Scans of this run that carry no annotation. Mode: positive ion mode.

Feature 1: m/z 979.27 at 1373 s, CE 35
- strong: 863.25,913.77,945.48,371.53,907.47,750.47,965.81
- medium: 321.15,947.22,455.14,465.80,611.22,961.03
- weak: 803.14,817.28

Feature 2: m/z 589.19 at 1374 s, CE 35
- strong: 559.10,323.21,311.17,401.22
- medium: 541.08,523.25,334.83,347.28,245.21,442.31
- weak: 341.05,571.35,175.21,427.27,353.33,295.85,203.15,335.51,501.81,365.33,389.41,462.78

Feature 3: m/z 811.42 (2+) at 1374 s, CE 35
- strong: 736.93,680.34
- medium: 788.57,666.21,1165.52,722.77,793.60,1222.57
- weak: 728.09,1164.60,1066.50,1166.50,1221.61,737.95,1065.47,666.93,995.49,723.39,308.31,1223.65,421.26,994.35

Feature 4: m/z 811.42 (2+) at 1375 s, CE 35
- strong: 736.90,680.63
- medium: 679.91,1165.46,722.96,788.22,793.60
- weak: 666.22,1222.58,1164.43,728.13,788.89,1066.44,737.86,1166.46,667.03,1065.58,794.65,1221.58,1223.65,308.23,995.41

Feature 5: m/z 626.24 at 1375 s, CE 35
- strong: 608.19,591.03,219.10,590.34
- medium: 607.34,609.21,414.37,411.00,382.24,561.02,237.03,413.27,395.24,331.12,289.21,479.05,578.45,502.70,381.12
- weak: 594.39,396.18,530.94

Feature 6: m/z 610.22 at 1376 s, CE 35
- strong: 448.16,397.17,398.21,449.14
- medium: 577.23,195.14,436.15,578.24,368.12,365.21
- weak: 236.22,366.15,437.10,369.30,592.17,174.24,434.14,196.18,224.29,591.15,192.16,404.26

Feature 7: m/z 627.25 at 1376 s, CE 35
- strong: 609.16,493.68,487.59,591.64,471.61,484.55,602.55,488.39,595.19
- medium: 589.41,603.28,558.43,546.01,539.19,533.10,479.43,467.18,361.66,464.23,414.85,577.89,588.07

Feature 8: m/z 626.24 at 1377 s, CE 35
- strong: 608.19,608.84,590.52
- medium: 413.37,219.19,414.25,591.24,396.41,593.44,265.03,579.10,607.18,204.62
- weak: 395.30,471.76,271.09,573.07,209.99,381.53,561.07,466.81,392.86

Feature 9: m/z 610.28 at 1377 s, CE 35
- strong: 398.24,448.23,449.21,397.21,578.24
- medium: 195.12,577.21,436.17,366.23,365.22,437.18,236.14,369.19,368.25
- weak: 196.12,592.27,237.17,224.20,336.27,593.33,414.31,174.12

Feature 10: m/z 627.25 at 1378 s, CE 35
- strong: 493.56,487.69,609.26,611.49
- medium: 591.86,415.26,601.08,494.54,602.87,503.21,463.28,578.08,520.72,332.41,499.24,485.01,203.29,546.53,451.11,478.55,351.17,581.28

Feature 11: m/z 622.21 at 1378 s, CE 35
- strong: 373.93
- medium: 177.23
- weak: 565.17,560.39,374.54,396.32,605.16,446.26,368.72,411.25,596.94,559.42,604.17,523.94,605.97,599.66,564.14,586.94,258.99,589.14,208.26,301.17

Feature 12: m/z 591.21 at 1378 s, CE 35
- strong: 573.03,530.75,553.12
- medium: 475.24,574.37,326.98,480.84,494.39,292.10,393.11,410.83,321.00,545.32,583.38,415.22,493.29,510.04,232.14,325.28,487.42,444.68,283.48

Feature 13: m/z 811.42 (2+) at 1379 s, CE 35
- strong: 736.89,680.20
- medium: 788.33,1165.60,666.20,722.74,681.02,793.68
- weak: 1164.64,1222.62,788.97,1066.46,723.40,1166.60,1221.65,995.50,737.84,794.45,728.19,802.04,1065.45,667.16

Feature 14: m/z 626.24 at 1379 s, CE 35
- strong: 608.24
- medium: 414.24,219.18,609.10,590.86,413.17,578.75
- weak: 382.36,594.18,415.21,467.11,611.53,602.46,420.16,396.23,435.42,237.39,424.31,195.81,331.27,381.52,596.30

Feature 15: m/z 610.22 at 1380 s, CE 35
- strong: 448.19,397.23,398.33,449.20
- medium: 577.21,195.24,578.19,436.06,365.21,368.23,236.23
- weak: 366.22,437.19,369.28,592.22,174.24,224.14,434.11,196.19,336.23,591.19,237.31

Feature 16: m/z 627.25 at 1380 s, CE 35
- strong: 609.20,462.33,487.66,415.33,494.03,603.26,363.83,546.81,591.75
- medium: 480.07,503.28,488.77,583.45,345.37,567.23,596.04,598.00,479.05,472.18,580.04,602.59,554.13

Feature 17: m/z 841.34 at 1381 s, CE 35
- strong: 679.15
- medium: 647.11,809.19,522.24,661.25,490.13,773.12
- weak: 822.75,652.09,464.32,550.27,755.13,823.83,670.26,421.46,643.00,766.53,791.25,600.83,645.42,422.30,629.26

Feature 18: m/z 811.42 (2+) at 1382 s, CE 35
- strong: 736.78,680.53
- medium: 737.38,679.93,1165.56,788.49,666.22,722.77,793.53,1164.70
- weak: 1222.54,727.90,1066.48,723.55,801.97,666.94,737.99,1065.41,1166.57,794.48,1221.57,995.47

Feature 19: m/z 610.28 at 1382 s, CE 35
- strong: 449.18,398.23,448.21,397.23,578.40
- medium: 195.11,369.26,437.29,366.29,196.18,436.27
- weak: 577.51,365.23,236.13,368.17,593.27,435.46,592.30,237.24,349.31,337.24,405.21

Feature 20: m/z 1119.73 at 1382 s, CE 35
- strong: 856.57,871.47,1099.19,990.04
- medium: 885.60,1004.51,669.05

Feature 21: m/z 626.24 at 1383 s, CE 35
- strong: 608.27
- medium: 414.23,487.68,609.27,416.08,471.69
- weak: 594.36,413.23,590.86,536.56,502.56,576.40,456.71,382.37,446.21,493.71,479.11,381.32,503.46,582.61,583.85,401.00

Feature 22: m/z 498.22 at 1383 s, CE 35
- strong: 345.00,330.79,380.73,313.09
- medium: 295.15,327.07,363.16,362.52,366.06,269.23,481.00,231.10,480.02,209.13
- weak: 232.98,454.15,444.34,241.03,445.09,273.22,431.34,406.95

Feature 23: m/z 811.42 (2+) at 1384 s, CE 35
- strong: 737.05,680.54
- medium: 736.44,679.91,788.43,722.92,1165.46,666.25,793.57,1164.49,1066.46
- weak: 1222.52,1166.54,995.50,1065.46,1221.68,666.96,728.68,727.75,1223.57,308.20,671.47

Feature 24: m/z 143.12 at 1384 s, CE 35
- strong: 125.13
- medium: 122.78
- weak: 133.77,115.23,122.16,97.26,102.18,131.13,71.33,101.33,134.61,69.24,100.29

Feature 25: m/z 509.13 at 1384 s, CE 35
- strong: 347.07

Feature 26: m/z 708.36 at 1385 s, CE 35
- strong: 690.29,672.25
- weak: 455.22,310.27,336.27

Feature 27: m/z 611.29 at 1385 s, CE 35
- strong: 450.31,399.24,449.27,398.25,397.18,579.26
- medium: 448.15,367.32,438.26,366.30,195.07,369.25,370.21,437.27,237.19,196.26,593.29
- weak: 236.18,578.34,365.26,368.25,594.26

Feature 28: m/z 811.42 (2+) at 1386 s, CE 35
- strong: 737.06,680.46,736.43
- medium: 788.25,1165.48,666.14,722.77,679.85,1164.49,788.94,728.02,1222.55
- weak: 793.88,1066.37,793.26,1065.52,1166.59,1221.59,723.46,1223.52,666.96,995.41

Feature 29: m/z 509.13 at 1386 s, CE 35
- strong: 347.11

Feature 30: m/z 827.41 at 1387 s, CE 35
- strong: 783.21,795.31,696.36,791.45,816.24,579.01,808.90,682.14,744.62,786.68,752.69,809.51
- medium: 817.97,804.60,760.56,467.92,738.76,724.40,711.09,745.32,664.70,699.58

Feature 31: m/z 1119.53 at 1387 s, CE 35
- strong: 751.76,987.21,992.60,803.40,632.38,1092.01,925.39

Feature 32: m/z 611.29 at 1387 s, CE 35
- strong: 450.15,398.25,449.24,399.22,397.20
- medium: 579.35,448.22,195.18,367.30,437.24,370.22,438.19
- weak: 436.32,366.26,578.44,236.21,369.27,593.24,196.18,365.29,368.15,224.28

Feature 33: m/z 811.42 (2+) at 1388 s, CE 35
- strong: 736.85,680.49
- medium: 788.25,1165.51,679.76,666.15,722.72,1164.55
- weak: 793.62,1222.49,1065.40,1066.48,788.97,666.90,1166.52,995.37,723.47,801.93,1221.44,728.04,671.58,737.90

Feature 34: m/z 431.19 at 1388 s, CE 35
- strong: 413.09,216.27,359.05,422.40,414.95
- medium: 387.27,217.39,395.28,421.70,366.64,340.64,328.38,424.22,414.05,362.32,268.90,250.95,423.23,247.53,347.19,239.20,304.08

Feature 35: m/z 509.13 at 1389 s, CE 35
- strong: 347.09

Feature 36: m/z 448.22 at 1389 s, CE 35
- strong: 251.11,268.88,430.39,233.16
- medium: 250.48,429.62,412.35,268.18,205.10,173.17
- weak: 431.78,413.14,404.25,428.79,439.06,214.97,249.79,163.25,195.29,267.51,191.18,145.29

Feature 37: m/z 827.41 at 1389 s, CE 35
- strong: 783.08,696.22,752.74,786.59,809.27
- medium: 759.74,810.32,688.25,710.99,619.20,735.77,804.58,745.09,811.10,755.03,579.20,665.36,795.05,765.27,738.73,791.09,631.99

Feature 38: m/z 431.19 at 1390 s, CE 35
- strong: 413.24,412.64
- medium: 216.15,269.10,233.16,377.02,358.94,387.09,395.15,400.72,331.29,421.91,341.12,410.84,332.26,368.74,422.66,219.08,281.24,403.28,262.83
- weak: 309.29

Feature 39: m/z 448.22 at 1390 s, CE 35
- strong: 250.83,268.91,430.48,233.17
- medium: 429.67,413.10
- weak: 173.25,412.18,268.01,163.17,205.05,267.05,439.03,215.27,249.35,143.10,437.31,147.20,429.05,191.10,402.97,416.03

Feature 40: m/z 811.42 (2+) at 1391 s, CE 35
- strong: 736.70,680.24,737.43
- medium: 1165.48,680.91,788.52,722.83,666.60,1164.47
- weak: 727.84,793.41,1166.63,1222.57,1066.48,794.10,1065.62,1221.61,995.43,671.64,665.99,728.64,723.54

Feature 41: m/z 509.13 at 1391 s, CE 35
- strong: 347.08

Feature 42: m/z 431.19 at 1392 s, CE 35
- strong: 413.04,358.98
- medium: 422.04,233.12,268.85,250.94,395.11,349.84,374.07,216.37,291.33,377.20,385.15,340.99,333.42
- weak: 305.25,414.23,318.43,399.21,419.94,325.22,371.66

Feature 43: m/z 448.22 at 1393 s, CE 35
- strong: 251.05,268.74,233.06,430.09
- medium: 250.33,413.05,430.83,286.12
- weak: 412.08,163.22,173.06,428.92,266.91,195.24,187.29,191.09,215.32,142.84,285.09,205.38,408.08,381.91

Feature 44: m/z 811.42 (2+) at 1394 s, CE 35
- strong: 736.79,680.24
- medium: 737.47,788.49,1165.49,722.98,666.36,680.94,1222.57,793.60
- weak: 1164.41,1066.46,1166.50,671.18,995.47,1065.47,1221.53,994.36,1223.59,794.36,1067.59,308.31

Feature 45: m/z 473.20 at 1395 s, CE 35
- strong: 225.24,207.18,437.12,455.35
- medium: 248.98,224.60,454.69,149.34,415.16,418.96,189.20,179.31,167.04,393.26,261.23,409.27,319.06,435.95
- weak: 291.07,231.13,171.28,163.22

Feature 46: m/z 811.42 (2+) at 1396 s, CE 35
- strong: 736.79,680.58,737.56
- medium: 1165.59,788.55,722.72,666.23,679.83,793.50,1222.55,1164.58
- weak: 1066.51,727.86,666.86,1065.32,1221.66,995.55,1166.68,794.47,801.92,723.53,671.59

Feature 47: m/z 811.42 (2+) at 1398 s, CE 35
- strong: 736.78,680.20
- medium: 737.46,788.51,722.95,1165.49,680.99,666.49,1222.49,793.98
- weak: 1066.51,728.11,1164.50,1065.59,1166.62,665.75,995.45,793.23,801.95,1221.36,308.24,421.29

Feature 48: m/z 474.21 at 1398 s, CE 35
- strong: 226.23,464.65,208.22,225.13,455.61,428.37,456.35,437.30
- medium: 272.87,420.33,207.08,179.45,333.53,386.30,438.35,157.13,392.75,442.41,449.17,279.93,445.97,430.37

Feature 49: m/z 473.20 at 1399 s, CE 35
- strong: 225.17,207.21,455.02,437.20
- medium: 333.22,149.09,391.37,301.23,249.18
- weak: 375.36,189.28,171.30,393.24,348.32,411.16,419.55,429.27,321.16,165.23,291.23,166.94,147.19

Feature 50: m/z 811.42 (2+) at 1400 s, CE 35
- strong: 736.98,680.20
- medium: 788.55,736.33,1165.53,681.03,722.76,666.20,793.62,1164.58,1222.57
- weak: 728.19,1066.45,1166.59,666.83,737.98,1065.49,994.65,723.52,1221.50,1223.52,995.47

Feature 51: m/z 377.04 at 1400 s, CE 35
- strong: 308.99,308.00

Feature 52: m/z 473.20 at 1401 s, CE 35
- strong: 225.16,455.28,207.08,437.25,442.07
- medium: 419.20,333.26,391.43,301.26,411.33,427.03,429.17,464.01,415.36,189.13,329.16,250.53,342.34,298.31,454.60,223.15,383.25

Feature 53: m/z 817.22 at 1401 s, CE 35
- strong: 347.25,799.22,309.21
- medium: 332.03,500.33,725.44,750.56,482.99,637.97,727.17,800.08,641.20,718.36
- weak: 440.17,509.64,508.93,361.00,711.17,481.20,445.33,385.27,770.85

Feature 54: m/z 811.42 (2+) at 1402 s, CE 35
- strong: 736.75,680.18
- medium: 737.45,666.31,680.87,1165.50,723.02,788.36,793.77
- weak: 1164.67,1166.46,1222.64,1066.43,789.07,1221.59,1065.34,728.48,727.73,994.41,1223.59,801.88,794.51

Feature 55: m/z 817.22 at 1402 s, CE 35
- strong: 347.16
- medium: 308.99,332.07
- weak: 331.18,500.32,799.89,785.35,509.90,654.79,602.21,261.26,620.77,743.35,619.12,468.39,774.44,422.96,640.11,389.36,345.35,686.51,673.55

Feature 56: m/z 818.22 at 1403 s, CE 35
- strong: 786.22,777.71,679.81,736.22
- medium: 472.23,665.87,571.14,348.03,722.35,787.00,808.34,687.14,743.34,744.49,736.97,802.29
- weak: 672.89,407.19,800.00,642.22,757.24,455.05

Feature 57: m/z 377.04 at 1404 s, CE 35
- strong: 309.03
- medium: 307.99
- weak: 359.20

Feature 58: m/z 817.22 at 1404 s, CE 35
- strong: 347.18,309.09
- medium: 332.07,655.06
- weak: 785.27,802.42,665.87,317.04,271.85,458.28,473.11,331.25,388.82,719.10,616.73,551.03,625.96,470.94,500.10,274.04,799.39,429.57

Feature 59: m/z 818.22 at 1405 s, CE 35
- strong: 786.39,679.77,736.32
- medium: 744.10,722.22,777.51,665.88,687.63,800.65,347.31,808.35,348.25,727.63
- weak: 472.22,801.59,769.42,309.02,737.00,764.30,316.19,760.95,437.24

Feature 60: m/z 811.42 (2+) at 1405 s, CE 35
- strong: 736.73,680.32,737.47
- medium: 1165.51,788.43,666.22,722.85,793.59,1164.55,1222.49,1066.55
- weak: 1065.51,1166.61,681.34,667.01,789.14,995.48,727.63,728.39,1221.48,308.28,1223.58

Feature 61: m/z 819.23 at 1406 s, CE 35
- strong: 786.63,736.50,680.11,777.83,778.61
- medium: 801.06,787.57,666.04,737.47,687.82,680.98
- weak: 744.45,472.14,809.40,796.11,727.46,808.24,769.51,554.82,571.18,509.56,728.37

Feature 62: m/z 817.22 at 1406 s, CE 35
- strong: 347.15
- medium: 309.03,592.29,316.90,332.14,743.34,687.38,799.37,785.29,490.29
- weak: 509.06,640.48,697.10,566.58,801.09,735.48,800.12,643.67,429.34,437.88,403.35,272.03

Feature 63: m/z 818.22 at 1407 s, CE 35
- strong: 786.30,736.51,777.79,679.77
- medium: 800.61,722.39,801.42,687.00,592.25,308.95,347.12,799.29,665.88,744.29
- weak: 743.53,437.23,581.72,809.23,795.97,373.65,348.02,429.23
